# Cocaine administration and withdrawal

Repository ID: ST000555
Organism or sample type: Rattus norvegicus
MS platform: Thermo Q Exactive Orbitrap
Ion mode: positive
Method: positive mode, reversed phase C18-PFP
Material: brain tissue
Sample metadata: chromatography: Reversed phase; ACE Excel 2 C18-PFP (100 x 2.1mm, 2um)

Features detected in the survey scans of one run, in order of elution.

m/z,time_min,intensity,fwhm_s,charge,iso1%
640.7,3.08,5.3e4,2,-,-
621.4,3.08,5.1e4,3,-,-
738.0,3.08,4.6e4,3,-,-
766.1,3.08,4.5e4,4,-,-
808.4,3.08,3.8e4,4,-,-
646.5,3.08,3.7e4,5,-,-
836.6,3.08,3.5e4,2,-,-
553.7,3.08,3.5e4,6,-,-
915.6,3.08,3.3e4,4,-,-
857.3,3.08,2.9e4,4,-,-
775.0,3.09,7.2e4,3,-,-
702.1,3.09,5.9e4,4,-,-
877.7,3.09,5.8e4,2,-,-
790.5,3.09,5.6e4,5,-,-
611.3,3.09,5.5e4,6,-,-
852.7,3.09,5.4e4,4,-,-
619.7,3.09,5.3e4,8,-,-
743.3,3.09,5.1e4,3,-,-
841.7,3.09,4.5e4,7,-,-
585.6,3.09,4.5e4,7,-,-
823.1,3.09,4.3e4,6,-,-
637.2,3.09,4.0e4,7,-,-
858.9,3.09,3.7e4,13,-,-
837.7,3.09,3.7e4,3,-,-
711.4,3.09,3.4e4,2,-,-
832.8,3.09,3.1e4,2,-,-
910.5,3.09,3.1e4,6,-,-
677.5,3.09,3.0e4,5,-,-
828.2,3.10,9.9e4,2,-,-
798.6,3.10,8.6e4,3,1,63
827.0,3.10,7.3e4,2,-,-
629.1,3.10,6.8e4,4,-,-
802.9,3.10,6.5e4,4,-,-
789.0,3.10,5.1e4,5,-,-
817.5,3.10,4.8e4,6,-,-
833.6,3.10,4.8e4,5,-,-
688.5,3.10,4.6e4,4,1,63
745.9,3.10,4.4e4,4,-,-
936.6,3.10,3.4e4,7,-,-
505.7,3.10,3.3e4,4,-,-
171.0,3.10,1.1e5,3,-,-
156.1,3.10,1.1e5,2,-,-
824.6,3.10,9.1e4,3,1,54
785.7,3.10,9.0e4,3,-,-
771.3,3.10,8.9e4,4,-,-
822.6,3.10,8.6e4,3,-,-
138.3,3.10,8.3e4,2,-,-
638.9,3.10,8.2e4,3,-,-
779.9,3.10,8.0e4,2,1,63
869.0,3.10,7.4e4,2,-,-
658.6,3.10,6.4e4,3,-,-
876.6,3.10,6.3e4,2,-,-
827.4,3.10,6.0e4,5,-,-
746.4,3.10,5.4e4,6,-,-
799.3,3.10,4.9e4,5,-,-
726.3,3.10,4.9e4,10,-,-
800.5,3.10,4.8e4,5,-,-
860.7,3.10,4.4e4,4,1,85
969.0,3.10,4.3e4,5,-,-
883.8,3.10,4.2e4,3,-,-
301.9,3.10,4.1e4,2,-,-
698.5,3.10,4.1e4,4,1,59
887.1,3.10,4.1e4,4,1,62
953.8,3.10,3.9e4,4,1,71
994.9,3.10,3.9e4,3,-,-
749.5,3.10,3.8e4,2,-,-
947.2,3.10,3.8e4,2,1,67
871.0,3.10,3.7e4,3,-,-
656.3,3.10,3.7e4,8,-,-
847.5,3.10,3.7e4,7,-,-
284.0,3.10,3.1e4,2,-,-
922.1,3.10,3.0e4,4,-,-
888.5,3.10,2.9e4,2,-,-
893.1,3.10,2.9e4,5,-,-
701.2,3.10,2.8e4,9,-,-
785.0,3.11,1.0e5,5,-,-
659.7,3.11,1.0e5,2,-,-
763.3,3.11,9.8e4,5,-,-
692.4,3.11,8.3e4,2,-,-
455.0,3.11,7.5e4,2,1,25
809.1,3.11,6.8e4,4,-,-
906.4,3.11,5.9e4,2,-,-
348.2,3.11,5.1e4,2,-,-
907.8,3.11,4.9e4,3,-,-
155.1,3.11,4.8e4,29,-,-
822.2,3.11,4.8e4,4,-,-
783.7,3.11,4.1e4,12,-,-
831.4,3.11,3.9e4,5,-,-
631.5,3.11,3.8e4,3,-,-
666.4,3.11,3.6e4,3,-,-
920.6,3.11,3.6e4,5,-,-
968.5,3.11,3.4e4,3,-,-
810.4,3.12,9.8e4,3,-,-
829.9,3.12,7.2e4,5,1,34
864.5,3.12,6.7e4,4,-,-
977.6,3.12,6.4e4,3,-,-
843.6,3.12,6.3e4,3,-,-
993.1,3.12,6.1e4,2,1,64
839.9,3.12,6.1e4,7,1,48
838.7,3.12,5.6e4,4,1,49
